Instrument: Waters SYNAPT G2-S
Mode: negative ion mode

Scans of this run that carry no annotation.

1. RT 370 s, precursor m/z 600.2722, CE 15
[96.9600, 80] | [223.0920, 5] | [600.2720, 999]

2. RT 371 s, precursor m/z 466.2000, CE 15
[85.0284, 48] | [95.0134, 27] | [99.0086, 36] | [113.0258, 120]
[121.0291, 129] | [129.0187, 59] | [135.0428, 30] | [175.0224, 35]
[193.0351, 67] | [223.0912, 34] | [224.7482, 29] | [230.1222, 21]
[257.1070, 32] | [273.0396, 29] | [275.1497, 999] | [276.1512, 116]
[276.1599, 37] | [288.0923, 20] | [290.1737, 370] | [291.1788, 49]
[352.1707, 22] | [431.1840, 25] | [432.1871, 27] | [466.2005, 179]

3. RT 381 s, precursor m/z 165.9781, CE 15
[134.0056, 999] | [165.9758, 760]

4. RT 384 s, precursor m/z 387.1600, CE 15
[71.0120, 297] | [81.9522, 127] | [85.0287, 108] | [89.0263, 197]
[99.0849, 121] | [113.0243, 326] | [115.0020, 156] | [115.0061, 96]
[116.9330, 140] | [124.0055, 114] | [124.0096, 131] | [134.0480, 94]
[143.1077, 792] | [167.1432, 139] | [178.9797, 100] | [193.1198, 272]
[209.1195, 108] | [210.0586, 129] | [211.1319, 620] | [213.1470, 999]
[215.1600, 130] | [230.1554, 119] | [262.0573, 127] | [289.1494, 116]
[299.1703, 108] | [316.1184, 140] | [327.0140, 94] | [387.1599, 462]

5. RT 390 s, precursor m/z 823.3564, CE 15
[85.0298, 312] | [113.0240, 761] | [131.0346, 156] | [167.1056, 216]
[175.0229, 695] | [229.0164, 120] | [252.9310, 186] | [257.1643, 140]
[268.1137, 148] | [325.1488, 163] | [341.1246, 145] | [343.1346, 999]
[343.1406, 414] | [344.1354, 118] | [352.0817, 336] | [357.0565, 150]
[363.1664, 131] | [413.1746, 208] | [414.1794, 161] | [456.2005, 115]
[461.2212, 230] | [481.2265, 308] | [481.2390, 233] | [482.2374, 333]
[483.2547, 282] | [493.1996, 129] | [509.2342, 156] | [556.1796, 137]

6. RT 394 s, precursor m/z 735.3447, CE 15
[148.0221, 259] | [164.0737, 213] | [175.0244, 603] | [193.0321, 284]
[215.1660, 406] | [251.0814, 223] | [255.0314, 218] | [259.1757, 270]
[259.1809, 234] | [259.1881, 189] | [274.1974, 188] | [307.0226, 198]
[315.9549, 193] | [326.1904, 188] | [343.1346, 218] | [361.1481, 193]
[369.1713, 999] | [372.1392, 309] | [387.1870, 478] | [387.1953, 260]
[387.8012, 350] | [393.2213, 198] | [396.1904, 213] | [439.1946, 203]
[449.3327, 325] | [479.2121, 613] | [479.2248, 209] | [640.3194, 269]

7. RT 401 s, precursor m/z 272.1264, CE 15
[106.0450, 159] | [106.0490, 118] | [122.0388, 171] | [131.0480, 129]
[135.0465, 661] | [146.0366, 180] | [146.0419, 130] | [150.0264, 155]
[159.0403, 99] | [159.0466, 659] | [160.0490, 398] | [161.0582, 118]
[163.0374, 102] | [163.1119, 95] | [172.0784, 292] | [187.0406, 544]
[188.0355, 95] | [195.0638, 148] | [203.0685, 390] | [207.0999, 133]
[211.1312, 364] | [212.0674, 118] | [212.1338, 114] | [221.0759, 155]
[227.1573, 163] | [230.1158, 250] | [270.1093, 102] | [272.1252, 999]

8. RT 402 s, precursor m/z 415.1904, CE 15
[71.0127, 78] | [85.0270, 56] | [85.0310, 120] | [86.0334, 68]
[87.0362, 56] | [96.9604, 394] | [97.0557, 55] | [113.0242, 186]
[167.1050, 76] | [169.0832, 57] | [177.1690, 61] | [179.1421, 57]
[221.1559, 127] | [237.1459, 73] | [239.1260, 72] | [239.1632, 999]
[240.1677, 192] | [241.1791, 496] | [242.1826, 71] | [243.1563, 85]
[247.0586, 53] | [270.1098, 107] | [283.1867, 123] | [335.0864, 52]
[355.2119, 97] | [369.1685, 77] | [399.1941, 55] | [415.1907, 818]

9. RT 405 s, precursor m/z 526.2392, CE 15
[74.0250, 25] | [96.9602, 32] | [402.2964, 26] | [446.2845, 979]
[447.2875, 253] | [448.2912, 48] | [526.2389, 999]

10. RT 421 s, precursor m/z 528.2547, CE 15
[74.0253, 24] | [355.1457, 29] | [386.2982, 26] | [448.2992, 999]
[449.3029, 300] | [450.3060, 57] | [528.2537, 740]

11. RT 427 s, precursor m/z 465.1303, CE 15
[75.0086, 479] | [85.0297, 872] | [113.0246, 999] | [245.1143, 439]
[287.1996, 689] | [289.1032, 386] | [347.2176, 504] | [447.2312, 874]

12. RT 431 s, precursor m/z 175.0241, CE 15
[87.9222, 903] | [115.9344, 999] | [116.0487, 645] | [116.9303, 613]
[119.0496, 548] | [158.9214, 672]

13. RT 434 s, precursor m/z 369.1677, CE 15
[96.9599, 124] | [369.1677, 999]

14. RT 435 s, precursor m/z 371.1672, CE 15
[79.9563, 9] | [96.9598, 287] | [97.9615, 21] | [98.9554, 87]
[98.9650, 32] | [143.1057, 8] | [177.1279, 7] | [195.1364, 11]
[215.1014, 9] | [245.1537, 8] | [260.1017, 8] | [293.2480, 7]
[298.0602, 10] | [336.1642, 7] | [342.9753, 9] | [354.1416, 8]
[361.4464, 7] | [369.1740, 7] | [371.1671, 999]

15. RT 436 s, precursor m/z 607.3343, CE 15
[85.0292, 11] | [113.0266, 12] | [114.0260, 12] | [116.9264, 16]
[117.9265, 16] | [175.0268, 14] | [176.0289, 12] | [180.8914, 15]
[184.9536, 15] | [325.2534, 19] | [387.1017, 13] | [391.2430, 13]
[403.0080, 13] | [413.2990, 17] | [414.2996, 14] | [431.3064, 13]
[442.2240, 11] | [443.1895, 26] | [473.2088, 14] | [475.2857, 14]
[493.2112, 23] | [525.2673, 11] | [553.0740, 11] | [565.2902, 14]
[589.3149, 12] | [589.3293, 15] | [591.3356, 19] | [607.3354, 999]

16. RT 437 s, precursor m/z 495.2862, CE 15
[85.0291, 10] | [113.0234, 23] | [317.2435, 7] | [319.1853, 11]
[321.1087, 13] | [361.2704, 5] | [377.2650, 5] | [477.2756, 16]
[495.2860, 999]

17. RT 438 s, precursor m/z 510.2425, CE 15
[74.0241, 10] | [85.0292, 6] | [96.9598, 100] | [98.9555, 8]
[113.0224, 9] | [193.0839, 9] | [223.0939, 18] | [317.2055, 10]
[335.2178, 7] | [402.2980, 8] | [412.2792, 14] | [430.2876, 114]
[431.2915, 31] | [432.2953, 9] | [446.2829, 262] | [468.2619, 10]
[510.2422, 999]

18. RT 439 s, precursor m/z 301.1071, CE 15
[81.9604, 31] | [106.0422, 37] | [106.9785, 41] | [121.1014, 42]
[135.0799, 86] | [137.0972, 41] | [147.0428, 26] | [148.0479, 26]
[149.0231, 34] | [149.0583, 41] | [156.9223, 28] | [159.0450, 35]
[163.9592, 34] | [164.0832, 185] | [165.0928, 26] | [193.1516, 35]
[205.1221, 95] | [206.1284, 56] | [219.1040, 78] | [220.1431, 264]
[221.1515, 773] | [238.1908, 26] | [259.2022, 72] | [264.1031, 62]
[272.8575, 42] | [283.1912, 44] | [286.1883, 72] | [301.1083, 999]

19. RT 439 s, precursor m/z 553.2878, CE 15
[162.0226, 264] | [163.9317, 121] | [181.1118, 143] | [245.0511, 242]
[249.1846, 104] | [323.9202, 151] | [331.1956, 104] | [351.2088, 147]
[361.2244, 134] | [377.2624, 327] | [378.2235, 177] | [378.2368, 169]
[378.2695, 429] | [378.8897, 173] | [410.1939, 130] | [430.1601, 112]
[430.3055, 199] | [433.2790, 121] | [447.2868, 273] | [505.1732, 121]
[507.3158, 182] | [508.2635, 108] | [510.2325, 219] | [510.2427, 999]
[511.2518, 143] | [511.2744, 112] | [512.2875, 184] | [553.2846, 238]

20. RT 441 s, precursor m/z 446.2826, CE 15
[74.0247, 16] | [384.2841, 8] | [402.2949, 24] | [403.2975, 10]
[446.2829, 999]

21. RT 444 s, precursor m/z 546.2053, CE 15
[72.9931, 429] | [84.9395, 538] | [113.0262, 558] | [117.0786, 461]
[171.9001, 584] | [172.9758, 476] | [175.0213, 799] | [219.1415, 599]
[289.1471, 399] | [293.1630, 430] | [294.9717, 399] | [297.1230, 999]
[331.2838, 522] | [369.2613, 683] | [369.2921, 630] | [373.1952, 829]
[373.2346, 584] | [376.1631, 446] | [414.2143, 538] | [468.0946, 446]
[477.1626, 661] | [481.1968, 922] | [481.2375, 461] | [482.2301, 492]
[493.2892, 522] | [511.2381, 707] | [537.1755, 507] | [546.2089, 891]

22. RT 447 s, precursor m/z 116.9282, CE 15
[73.2408, 102] | [99.9251, 999] | [100.9254, 235] | [116.9280, 547]

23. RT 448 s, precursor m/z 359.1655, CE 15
[85.0282, 278] | [99.0084, 295] | [116.9273, 223] | [145.0276, 144]
[152.0923, 144] | [158.1267, 237] | [175.0238, 172] | [183.1397, 999]
[184.0499, 165] | [185.1536, 755] | [213.1885, 259] | [231.1013, 151]
[234.0719, 172] | [235.1681, 518] | [235.2042, 280] | [236.1737, 208]
[237.1181, 144] | [240.1385, 201] | [245.1679, 208] | [289.2133, 162]
[291.2272, 309] | [293.1740, 266] | [295.1499, 302] | [299.2334, 187]
[301.6973, 244] | [316.1629, 208] | [317.1953, 575] | [319.2206, 216]

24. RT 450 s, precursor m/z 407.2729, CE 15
[85.0291, 223] | [113.0201, 114] | [113.0238, 188] | [116.9296, 184]
[129.0198, 114] | [182.0607, 161] | [183.0151, 227] | [229.1182, 157]
[233.1898, 105] | [235.1636, 127] | [245.0410, 122] | [251.0805, 188]
[265.1030, 140] | [272.1396, 114] | [289.0860, 162] | [291.2271, 122]
[302.1468, 105] | [315.1893, 105] | [325.1803, 135] | [326.0715, 122]
[328.1867, 122] | [339.1038, 114] | [343.1329, 170] | [345.2704, 122]
[361.2138, 262] | [365.2283, 227] | [393.2231, 135] | [407.2751, 999]

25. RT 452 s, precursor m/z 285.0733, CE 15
[79.9567, 356] | [79.9596, 366] | [81.0349, 291] | [94.0295, 999]
[96.9588, 824] | [101.0249, 393] | [106.9831, 380] | [137.0591, 443]
[138.1002, 228] | [150.9085, 215] | [172.8676, 266] | [173.0254, 304]
[173.0658, 279] | [175.0790, 317] | [183.0854, 190] | [207.0782, 190]
[225.1863, 368] | [261.1476, 190] | [267.8144, 241] | [269.0540, 317]
[269.0836, 190] | [270.0879, 456]

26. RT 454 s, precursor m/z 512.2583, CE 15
[74.0248, 21] | [388.3150, 44] | [432.3042, 999] | [433.3071, 276]
[434.3105, 40] | [512.2586, 937]

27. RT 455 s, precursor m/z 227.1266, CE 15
[89.0687, 120] | [90.8690, 141] | [97.9986, 312] | [136.9234, 336]
[161.0129, 112] | [165.1280, 512] | [183.1373, 999] | [184.1433, 336]
[189.0909, 136] | [209.1134, 160] | [211.0788, 152] | [227.1261, 536]

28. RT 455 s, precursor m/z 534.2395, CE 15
[85.0306, 7] | [96.9606, 58] | [118.9411, 10] | [264.9150, 6]
[335.2195, 5] | [359.1632, 12] | [382.2120, 7] | [398.2163, 6]
[414.2929, 13] | [437.2273, 8] | [439.2427, 8] | [467.2565, 9]
[534.2402, 999]

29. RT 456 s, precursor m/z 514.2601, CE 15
[74.0246, 84] | [96.9588, 24] | [275.1022, 21] | [339.2466, 21]
[388.3164, 49] | [390.3200, 22] | [432.3046, 352] | [433.3067, 999]
[434.3114, 364] | [435.3147, 72] | [467.7286, 20] | [514.2595, 609]

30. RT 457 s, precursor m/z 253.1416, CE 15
[62.9413, 40] | [62.9968, 52] | [97.0641, 62] | [115.0761, 171]
[130.0873, 55] | [134.0717, 57] | [141.1283, 72] | [142.9775, 50]
[165.9477, 43] | [166.1308, 35] | [175.1297, 83] | [177.0530, 53]
[179.1427, 999] | [187.1382, 58] | [191.1389, 38] | [191.1446, 243]
[192.1445, 103] | [193.1584, 128] | [195.1732, 82] | [196.1789, 37]
[201.1312, 37] | [201.7817, 47] | [203.2419, 67] | [211.1692, 85]
[217.1590, 40] | [223.0255, 58] | [237.8662, 35] | [253.1412, 301]

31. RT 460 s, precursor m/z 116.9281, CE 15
[99.9252, 999] | [100.9265, 101] | [101.9250, 311] | [116.9306, 109]

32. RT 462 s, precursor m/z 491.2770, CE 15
[85.0269, 10] | [85.0307, 24] | [113.0245, 10] | [132.9568, 9]
[171.1038, 24] | [220.0179, 11] | [221.1062, 9] | [237.8201, 10]
[252.8538, 13] | [297.2368, 39] | [315.2506, 314] | [316.2520, 70]
[317.2075, 11] | [355.1495, 14] | [363.9115, 12] | [372.9660, 9]
[385.2531, 11] | [394.0414, 10] | [395.2404, 10] | [425.2502, 15]
[429.2838, 27] | [430.2766, 11] | [431.2594, 17] | [464.4557, 13]
[473.2641, 14] | [474.3016, 12] | [489.5898, 17] | [491.2761, 999]

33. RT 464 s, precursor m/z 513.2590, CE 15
[87.0342, 63] | [96.9593, 99] | [113.0222, 69] | [116.9283, 77]
[131.0329, 61] | [155.1092, 81] | [235.1685, 75] | [245.1097, 114]
[245.1160, 78] | [251.0733, 76] | [261.0573, 69] | [277.1809, 81]
[293.2438, 95] | [299.1990, 136] | [319.2231, 95] | [339.2491, 73]
[380.1488, 111] | [382.8112, 79] | [388.3225, 88] | [389.3193, 134]
[392.2419, 65] | [396.2119, 67] | [432.3040, 999] | [433.3093, 453]
[434.3094, 121] | [441.1247, 89] | [457.7295, 71] | [513.2580, 753]

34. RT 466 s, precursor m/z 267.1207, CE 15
[94.0430, 52] | [96.9609, 36] | [106.9815, 41] | [108.0528, 43]
[110.8736, 59] | [124.8581, 28] | [128.1211, 32] | [133.1534, 29]
[147.0441, 53] | [163.1123, 89] | [164.1164, 48] | [179.1435, 999]
[180.1460, 194] | [180.1540, 33] | [188.9387, 35] | [191.2086, 41]
[205.1193, 35] | [205.1630, 53] | [212.0622, 52] | [223.1326, 693]
[223.1699, 79] | [223.8439, 53] | [223.9002, 36] | [224.1372, 68]
[225.1404, 68] | [234.0774, 40] | [242.0086, 39] | [246.1553, 72]

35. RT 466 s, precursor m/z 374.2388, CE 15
[124.0772, 5] | [189.1020, 15] | [232.1069, 125] | [233.1103, 14]
[289.1758, 19] | [290.1840, 37] | [316.1623, 25] | [318.1791, 6]
[358.2084, 9] | [359.2146, 5] | [374.2392, 999]

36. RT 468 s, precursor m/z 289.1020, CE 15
[95.9509, 51] | [96.9591, 999] | [98.9554, 58] | [106.9809, 221]
[116.9274, 82] | [123.1399, 68] | [125.0003, 92] | [136.9886, 75]
[144.9709, 139] | [147.0820, 81] | [161.0962, 48] | [181.0594, 67]
[204.9872, 51] | [227.8845, 51] | [231.9599, 75] | [245.1913, 146]
[246.0849, 109] | [247.1624, 54] | [261.1058, 92] | [270.9655, 88]

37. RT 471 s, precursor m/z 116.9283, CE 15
[52.0702, 124] | [99.9259, 999] | [111.0808, 130] | [116.9270, 402]

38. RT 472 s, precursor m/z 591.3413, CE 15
[102.9475, 290] | [155.1057, 329] | [171.8395, 316] | [174.9552, 379]
[194.9054, 468] | [205.1606, 430] | [206.8929, 240] | [240.0370, 316]
[254.0168, 303] | [293.1187, 240] | [322.8789, 354] | [348.2022, 999]
[351.0478, 303] | [362.8470, 316] | [363.8167, 670] | [419.2658, 253]
[455.1902, 645] | [457.2507, 923] | [476.2002, 303] | [477.0114, 278]
[485.2190, 291] | [493.2713, 266] | [500.1462, 253] | [523.2645, 245]
[523.2775, 345] | [545.3065, 354] | [547.0061, 493] | [591.3454, 721]

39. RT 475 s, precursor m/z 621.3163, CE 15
[63.0334, 475] | [170.9761, 577] | [193.0349, 295] | [227.0020, 310]
[243.9070, 281] | [247.0244, 999] | [266.7935, 253] | [290.1100, 464]
[309.8997, 338] | [311.9679, 295] | [385.2152, 408] | [397.1753, 380]
[398.2173, 380] | [406.7385, 366] | [421.1590, 324] | [427.2025, 253]
[445.2323, 253] | [471.0997, 338] | [476.2869, 506] | [478.2505, 295]
[486.2325, 281] | [486.7329, 408] | [507.5264, 563] | [508.0834, 253]
[537.1321, 646] | [537.1409, 538] | [568.6498, 239] | [578.2711, 394]

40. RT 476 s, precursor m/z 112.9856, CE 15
[99.9266, 999]

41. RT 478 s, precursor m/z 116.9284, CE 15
[50.3657, 342] | [53.7115, 285] | [62.5795, 341] | [99.9257, 999]
[101.9303, 314] | [115.1755, 251] | [116.9277, 699]

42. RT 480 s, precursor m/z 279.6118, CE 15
[61.0890, 307] | [96.9595, 329] | [122.0365, 352] | [124.0068, 340]
[130.0865, 340] | [149.1723, 182] | [150.9186, 193] | [202.0454, 170]
[208.0755, 170] | [219.1751, 272] | [237.1872, 216] | [246.0781, 182]
[267.0765, 999] | [267.1003, 261] | [268.0877, 386]

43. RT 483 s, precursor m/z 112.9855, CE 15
[75.0700, 235] | [97.9303, 220] | [99.9269, 999] | [101.2445, 220]

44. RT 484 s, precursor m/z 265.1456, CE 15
[96.9590, 201] | [97.9566, 79] | [134.9044, 103] | [135.0056, 80]
[179.1468, 85] | [180.0974, 125] | [186.0675, 215] | [219.1730, 85]
[265.1455, 999]

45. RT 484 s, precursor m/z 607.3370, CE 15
[61.0692, 435] | [102.9342, 767] | [165.0376, 487] | [262.8601, 692]
[272.9344, 410] | [284.8458, 563] | [284.8909, 538] | [294.0667, 410]
[299.2009, 435] | [336.8470, 487] | [353.1629, 410] | [371.1922, 589]
[426.7531, 999] | [435.2441, 615] | [435.2820, 589] | [436.6876, 897]
[451.0484, 589] | [472.2125, 435] | [494.8206, 410] | [515.6630, 512]
[536.1716, 435] | [543.2126, 538] | [543.2698, 512]

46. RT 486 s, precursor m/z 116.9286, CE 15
[74.0414, 76] | [87.0874, 132] | [93.0448, 155] | [99.9264, 999]
[101.9319, 83] | [106.0845, 83] | [116.9277, 220]

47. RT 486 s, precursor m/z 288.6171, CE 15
[79.9563, 504] | [96.9600, 786] | [98.9544, 553] | [107.9802, 468]
[124.0057, 808] | [138.9110, 956] | [154.1231, 297] | [155.9510, 382]
[176.8604, 425] | [190.0996, 999] | [198.0832, 382] | [222.0336, 659]
[243.1923, 468]

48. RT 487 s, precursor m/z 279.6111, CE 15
[96.9603, 916] | [106.9745, 745] | [124.0085, 611] | [193.8631, 999]
[197.8933, 666] | [203.0730, 527] | [214.9152, 500] | [217.1581, 444]
[237.1861, 527] | [239.1995, 500] | [267.0791, 444]

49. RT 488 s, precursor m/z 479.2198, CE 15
[85.0285, 362] | [102.9350, 344] | [113.0243, 999] | [116.9276, 362]
[119.8984, 344] | [124.0061, 517] | [131.0862, 258] | [138.9084, 500]
[185.0024, 396] | [185.0227, 258] | [209.0745, 289] | [217.0712, 758]
[237.1796, 431] | [243.1002, 241] | [244.0117, 362] | [249.7825, 258]
[263.2389, 603] | [266.9841, 258] | [275.8897, 913] | [276.8964, 568]
[341.9904, 362] | [374.0814, 500] | [411.1971, 310] | [411.2349, 379]
[413.2144, 637] | [434.1859, 276]

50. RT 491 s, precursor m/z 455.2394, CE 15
[96.9604, 121] | [319.2274, 7] | [391.2275, 5] | [391.2805, 17]
[455.2389, 999]

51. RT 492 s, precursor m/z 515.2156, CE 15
[130.9663, 568] | [134.0586, 396] | [154.8971, 241] | [154.9934, 551]
[185.1148, 379] | [226.0217, 465] | [242.8858, 276] | [242.9424, 396]
[249.9788, 293] | [250.9090, 241] | [266.8886, 431] | [280.1927, 396]
[284.2076, 706] | [295.1298, 241] | [326.0971, 293] | [345.2346, 379]
[346.1328, 999] | [369.2365, 310] | [389.2687, 258] | [401.8014, 723]
[424.8275, 344] | [431.1597, 241] | [447.2257, 868] | [447.2395, 258]
[449.1887, 276] | [471.2884, 293] | [481.2786, 517] | [500.2977, 431]
